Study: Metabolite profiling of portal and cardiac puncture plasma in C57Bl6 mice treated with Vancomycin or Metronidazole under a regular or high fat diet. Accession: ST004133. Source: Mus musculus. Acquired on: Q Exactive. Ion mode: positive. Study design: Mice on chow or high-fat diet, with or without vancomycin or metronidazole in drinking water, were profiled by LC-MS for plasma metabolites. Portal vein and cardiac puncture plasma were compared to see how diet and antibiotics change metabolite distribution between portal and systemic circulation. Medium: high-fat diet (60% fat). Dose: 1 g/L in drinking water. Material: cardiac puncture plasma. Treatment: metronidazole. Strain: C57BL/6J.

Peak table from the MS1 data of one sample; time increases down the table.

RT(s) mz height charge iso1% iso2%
407 718.568 7.2e5 1 51 -
407 422.324 1.7e5 - - -
408 730.532 2.5e6 1 42 -
408 398.323 1.4e6 1 25 -
408 774.556 3.5e5 1 47 -
408 382.269 2.8e5 - - -
408 81.393 2.3e5 - - -
408 380.253 2.0e5 - - -
408 80.024 2.0e5 - - -
408 748.576 8.5e5 1 51 -
408 776.606 2.4e5 - - -
408 84.731 2.3e5 - - -
408 781.045 1.7e5 1 77 -
408 81.617 1.4e6 - - -
408 81.615 8.5e5 - - -
408 564.355 7.2e5 1 28 -
408 81.728 5.6e5 - - -
408 88.075 3.4e5 - - -
408 81.727 3.3e5 - - -
408 204.075 2.0e5 - - -
408 158.091 2.4e6 1 7 -
408 206.091 1.2e6 1 12 -
408 175.049 1.9e5 - - -
408 246.077 1.7e5 - - -
409 234.097 9.3e5 - - -
409 232.081 6.7e5 - - -
409 228.073 5.9e5 1 18 -
409 749.615 2.0e5 - - -
409 648.375 1.2e6 - - -
409 720.547 6.8e5 1 51 10
409 427.300 2.2e5 - - -
409 704.516 2.1e5 1 41 -
409 302.286 2.0e5 - - -
409 254.063 3.8e5 - - -
409 226.057 2.5e5 - - -
409 140.999 2.3e5 - - -
409 158.153 8.0e5 1 11 -
409 371.324 7.1e5 1 30 -
409 391.281 2.5e5 - - -
410 720.583 1.9e6 1 49 12
410 706.532 1.8e6 1 45 14
410 128.130 1.0e6 - - -
410 649.378 4.4e5 1 28 -
410 394.292 2.0e5 - - -
410 768.543 1.9e5 2 81 -
410 193.096 1.1e6 1 12 -
410 173.129 1.1e6 - - -
410 301.282 1.0e6 - - -
410 347.139 6.8e5 1 22 3
410 393.306 5.0e5 1 27 -
410 396.308 4.9e5 1 24 -
410 213.062 7.5e5 1 15 -
410 176.070 3.8e5 1 16 -
410 250.178 2.0e5 1 14 100
410 191.080 1.2e6 - - -
410 272.206 4.2e5 1 8 -
410 130.049 2.2e5 - - -
410 653.330 2.0e5 - - -
410 300.199 1.7e5 - - -
411 144.981 9.2e5 1 7 61
411 369.121 2.9e5 1 20 -
411 151.096 3.5e5 - - -
411 118.064 2.5e5 - - -
411 167.083 2.5e5 - - -
411 103.053 1.9e5 - - -
411 742.565 1.8e5 - - -
412 210.049 1.9e6 1 9 -
412 221.091 6.6e5 1 12 -
412 149.059 4.9e5 1 12 -
412 131.048 3.3e5 1 7 -
412 114.066 2.2e5 - - -
412 352.068 1.8e5 - - -
412 127.124 1.1e6 - - -
412 776.572 3.4e5 1 40 -
412 157.109 2.0e5 - - -
412 190.085 1.9e5 - - -
412 175.133 1.7e5 - - -
412 218.099 1.1e6 1 11 -
413 370.292 1.4e6 1 25 -
413 101.070 7.2e5 - - -
413 88.112 5.0e5 1 5 -
413 81.017 4.6e5 - - -
413 204.044 3.0e5 - - -
413 372.308 1.3e6 1 22 4
413 130.158 4.4e5 1 9 -
413 116.143 2.2e5 - - -
413 171.148 7.9e5 - - -
414 101.070 8.2e5 1 5 -
414 239.147 2.5e5 - - -
414 139.122 2.2e5 - - -
414 347.147 1.8e6 1 23 2
414 369.129 4.3e5 1 16 -
415 102.127 2.9e6 - - -
415 130.097 8.9e5 1 5 -
415 87.055 1.7e5 - - -
415 101.070 8.8e5 - - -
415 128.081 8.3e5 1 7 17
415 195.122 5.7e5 - - -
415 171.184 4.0e5 - - -
415 83.060 3.8e5 1 4 -
416 286.221 4.3e5 1 15 -
416 173.077 4.0e5 1 11 -
416 146.164 3.6e5 1 10 -
416 145.169 2.1e5 - - -
416 72.080 6.1e5 - - -
416 124.086 3.3e5 - - -
416 116.106 1.7e5 - - -
416 158.153 6.6e5 1 9 -
417 155.009 5.2e5 - - -
417 368.276 2.9e5 1 27 -
417 347.296 3.8e5 - - -
417 103.130 2.5e5 - - -
417 74.060 2.6e5 - - -
417 276.124 2.2e5 - - -
418 72.080 2.4e6 1 8 -
418 362.017 2.1e5 - - -
419 165.054 1.8e6 1 11 -
419 343.293 1.6e6 1 22 -
419 136.075 1.4e6 1 8 -
419 123.043 2.2e5 - - -
419 150.127 1.8e6 1 12 -
419 234.156 1.2e6 - - -
419 226.043 9.1e5 1 16 -
419 194.127 6.0e5 - - -
419 608.381 5.1e5 1 42 -
419 154.122 4.9e5 - - -
419 221.090 2.6e5 - - -
419 261.129 2.2e5 - - -
419 232.117 1.8e5 - - -
419 613.335 3.4e5 - - -
419 305.154 1.7e5 - - -
419 187.021 3.1e5 - - -
419 100.075 2.4e5 - - -
419 160.019 2.1e5 - - -
420 274.095 3.7e5 - - -
420 697.355 5.6e5 1 30 -
420 209.104 3.5e5 - - -
420 126.054 2.3e5 - - -
420 163.132 7.3e5 - - -
420 276.093 2.1e5 - - -
420 692.400 8.7e5 1 41 -
420 158.963 2.9e5 - - -
421 355.217 4.5e5 2 46 -
421 198.184 4.0e5 - - -
421 344.277 3.4e5 1 30 -
421 235.159 1.9e5 - - -
421 140.999 2.9e5 - - -
421 346.704 2.3e5 2 29 -
421 273.252 1.9e5 - - -
421 185.164 8.3e5 1 9 -
421 217.103 4.2e5 - - -
421 240.179 1.7e5 - - -
422 226.950 6.7e5 - - -
422 135.101 2.4e5 - - -
422 109.075 2.2e5 - - -
422 87.055 2.2e5 - - -
423 101.070 8.0e5 1 5 -
423 173.077 4.6e5 1 7 -
423 90.091 5.7e5 1 5 -
423 130.086 4.6e5 - - -
423 139.122 2.2e5 - - -
423 342.261 1.7e5 1 25 -
424 102.127 3.1e6 - - -
424 160.107 7.7e5 1 9 -
424 214.084 1.7e5 - - -
424 146.979 4.3e5 - - -
424 143.153 4.0e5 1 8 -
424 116.081 6.9e5 1 5 -
424 192.158 1.0e6 1 12 -
426 329.140 4.3e5 1 14 -
426 312.038 3.5e5 - - -
426 118.097 3.2e5 - - -
426 133.098 2.6e5 - - -
426 482.216 1.9e5 1 23 -
426 237.085 3.9e5 1 13 -
426 244.051 2.2e5 - - -
426 397.127 1.7e5 - - -
427 173.127 1.8e5 - - -
427 116.143 2.5e5 - - -
427 442.350 2.5e5 1 27 -
428 150.057 9.0e5 - - -
429 133.031 3.2e5 - - -
429 797.646 2.8e5 - - -
429 87.292 1.7e5 - - -
429 189.086 4.0e5 - - -
430 783.630 1.1e6 1 52 -
430 130.085 9.9e5 1 6 -
430 652.406 3.8e5 1 29 -
430 799.661 1.5e6 - - -
430 736.426 6.3e5 1 36 11
430 87.292 2.0e5 - - -
431 148.042 2.1e6 1 5 4
431 377.230 9.8e5 2 38 -
431 368.717 2.9e5 2 37 -
431 170.024 2.1e5 - - -
431 166.052 7.4e5 - - -
431 771.630 4.3e5 - - -
431 87.292 1.9e5 - - -
431 133.031 1.7e6 1 6 5
431 104.052 5.4e5 1 3 -
431 194.021 4.7e5 1 7 6
431 344.226 1.8e5 - - -
432 302.194 3.0e5 1 17 -
432 779.596 2.1e5 1 51 -
432 772.633 2.1e5 - - -
432 757.614 1.7e6 1 46 -
432 316.246 4.3e5 1 19 -
432 158.099 3.9e5 - - -
432 273.088 2.3e5 1 7 -
433 773.645 8.9e5 1 46 14
433 759.629 2.4e6 1 47 12
433 147.075 2.2e5 - - -
434 329.140 2.6e5 - - -
434 745.615 4.6e5 - - -
434 192.158 3.1e5 - - -
434 133.098 1.9e5 - - -
434 781.612 3.0e5 - - -
434 728.571 2.2e5 - - -
434 176.065 2.5e6 1 7 -
435 751.564 3.9e5 1 50 -
435 312.038 2.5e5 1 13 -
435 746.620 2.2e5 - - -
435 314.230 2.0e5 - - -
435 729.584 2.6e6 1 49 -
435 123.091 6.1e5 - - -
435 753.580 5.8e5 1 54 -
435 364.103 2.3e5 - - -
436 173.200 2.1e5 1 14 -
436 717.584 5.7e5 - - -
437 114.091 4.0e5 - - -
437 78.171 3.4e5 - - -
437 123.091 9.6e5 - - -
437 78.283 3.1e5 - - -
437 718.587 2.5e5 - - -
438 114.091 4.7e5 - - -
438 726.051 3.2e5 1 20 -
438 236.163 2.4e5 1 15 -
438 130.108 2.4e5 - - -
438 741.523 2.1e5 1 56 -
438 116.106 1.0e6 1 6 -
438 706.582 5.7e5 - - -
438 343.283 2.4e5 2 35 -
438 245.221 3.0e5 1 17 -
438 140.999 2.5e5 - - -
438 443.294 1.8e5 1 26 -
439 78.173 1.3e6 - - -
439 78.172 1.0e6 - - -
439 78.284 5.6e5 - - -
439 78.283 4.7e5 - - -
439 81.017 2.9e5 - - -
439 696.431 1.9e5 1 36 -
439 78.173 1.3e6 - - -
439 184.072 9.0e5 1 6 -
439 77.949 2.3e5 - - -
440 719.564 3.7e5 - - -
440 116.106 1.9e6 1 6 -
440 90.976 1.3e6 - - -
440 399.243 1.2e6 2 34 -
440 780.451 2.9e5 - - -
440 357.233 2.2e5 2 32 -
440 390.730 1.9e5 2 31 -
441 216.921 3.6e5 - - -
441 80.947 2.2e5 - - -
441 675.537 6.9e5 1 42 9
441 401.721 3.1e5 2 39 -
442 723.534 1.6e6 1 48 -
442 793.536 9.7e5 1 42 9
442 791.521 3.0e5 1 58 -
442 718.542 2.2e5 2 81 -
442 785.406 2.0e5 1 35 -
442 725.043 1.9e5 - - -
442 711.534 2.0e6 1 43 10
442 779.521 4.3e5 1 35 -
442 158.969 3.5e5 - - -
443 697.519 1.3e6 1 43 8
443 122.080 2.2e5 - - -
443 743.560 1.8e5 - - -
443 185.114 4.6e5 - - -
443 765.506 3.3e5 - - -
444 703.860 1.3e6 - - -
444 295.940 1.1e6 - - -
444 771.847 1.1e6 - - -
444 232.114 2.9e5 - - -
444 226.928 2.8e5 - - -
444 366.119 1.8e5 - - -
444 736.851 2.4e6 - - -
444 499.901 1.9e6 1 41 -
444 737.352 6.8e5 - - -
444 157.083 2.1e5 - - -
444 668.864 1.5e6 1 18 -
444 85.648 2.6e5 - - -
444 226.965 6.7e5 - - -
444 296.941 4.8e5 - - -
444 70.540 4.0e5 - - -
444 635.372 2.3e5 - - -
444 70.539 2.2e5 - - -
445 226.941 1.9e6 - - -
445 226.962 1.6e6 - - -
445 236.070 1.4e6 1 12 -
445 160.967 7.5e5 - - -
445 600.878 5.0e5 - - -
445 226.968 3.8e5 - - -
445 78.094 3.4e5 - - -
445 737.853 3.4e5 - - -
445 78.092 1.9e5 - - -
445 669.366 4.7e5 2 59 -
445 704.861 4.5e5 - - -
445 772.848 3.8e5 - - -
445 101.003 3.3e5 - - -
445 304.057 2.6e5 - - -
445 176.974 1.7e5 - - -
445 270.975 3.5e5 - - -
445 277.096 1.8e5 - - -
446 771.345 6.3e5 - - -
446 202.179 6.4e5 - - -
446 703.358 5.4e5 - - -
446 159.966 1.8e6 - - -
446 132.002 1.6e6 - - -
446 362.904 2.9e5 - - -
447 91.979 1.3e6 - - -
447 432.915 1.2e6 - - -
447 135.002 1.1e6 - - -
447 105.042 5.8e5 - - -
447 92.980 5.1e5 - - -
447 199.989 2.9e5 - - -
447 146.092 1.9e5 - - -
447 630.441 5.4e5 1 34 -
447 162.075 1.9e5 - - -
448 226.962 8.4e5 - - -
448 608.461 3.0e5 1 40 -
449 299.104 4.1e5 1 20 -
449 321.085 1.9e5 - - -
449 158.971 1.9e5 - - -
449 145.108 1.5e6 1 7 -
449 173.077 8.6e5 1 7 -
449 103.086 2.9e5 - - -
449 173.200 2.3e5 - - -
450 217.103 5.8e5 - - -
450 100.111 1.7e5 - - -
450 261.129 2.8e5 - - -
450 628.426 1.9e5 1 50 -
450 144.981 4.5e5 1 4 -
450 222.078 1.8e5 - - -
451 126.136 8.2e5 - - -
451 606.445 2.2e5 - - -
451 80.130 4.3e5 - - -
451 423.734 2.2e5 2 58 -
452 433.997 5.1e5 - - -
452 142.085 3.7e5 - - -
452 501.984 3.4e5 1 13 -
452 379.246 2.9e5 - - -
452 366.009 4.4e5 1 9 -
452 261.142 3.4e5 1 16 -
452 437.083 2.1e5 - - -
452 369.095 1.2e6 1 11 -
452 421.256 1.0e6 2 43 -
452 580.429 9.7e5 1 34 7
452 222.147 4.3e5 1 14 -
452 505.070 2.0e5 - - -
452 703.568 1.9e5 1 45 -
452 178.023 1.7e5 - - -
453 141.065 2.5e6 1 5 -
453 230.036 1.3e6 1 6 -
453 301.109 7.7e5 1 12 -
453 602.411 4.5e5 1 38 -
453 123.054 3.2e5 - - -
453 440.169 2.5e5 1 19 -
453 309.159 4.9e5 - - -
453 81.017 2.8e5 - - -
453 293.111 2.0e5 1 23 -
453 448.219 1.9e5 1 13 -
454 377.146 5.6e5 1 13 -
454 238.086 4.0e5 1 7 -
454 119.089 2.3e6 - - -
454 306.073 9.0e5 1 10 -
454 572.366 6.4e5 1 33 -
454 550.384 6.1e5 1 30 -
454 125.129 4.9e5 - - -
454 130.085 4.2e5 - - -
454 592.332 4.0e5 1 36 -
454 571.355 3.2e5 - - -
454 758.562 2.9e5 1 39 -
454 786.593 2.8e5 - - -
454 594.348 2.0e5 1 34 -
454 578.414 3.3e5 1 41 -
455 118.122 1.4e6 1 9 -
455 105.110 7.9e5 - - -
455 145.169 1.7e5 - - -
456 658.304 5.8e5 1 37 -
456 151.096 3.0e5 - - -
456 126.054 1.8e5 - - -
456 380.187 2.6e6 1 17 2
456 570.350 1.0e6 - - -
456 402.169 8.3e5 1 16 -
456 143.153 4.2e5 - - -
456 148.096 4.1e5 1 12 -
456 470.157 3.1e5 1 21 -
456 146.979 2.8e5 - - -
456 100.075 1.9e5 - - -
456 239.147 1.7e5 - - -
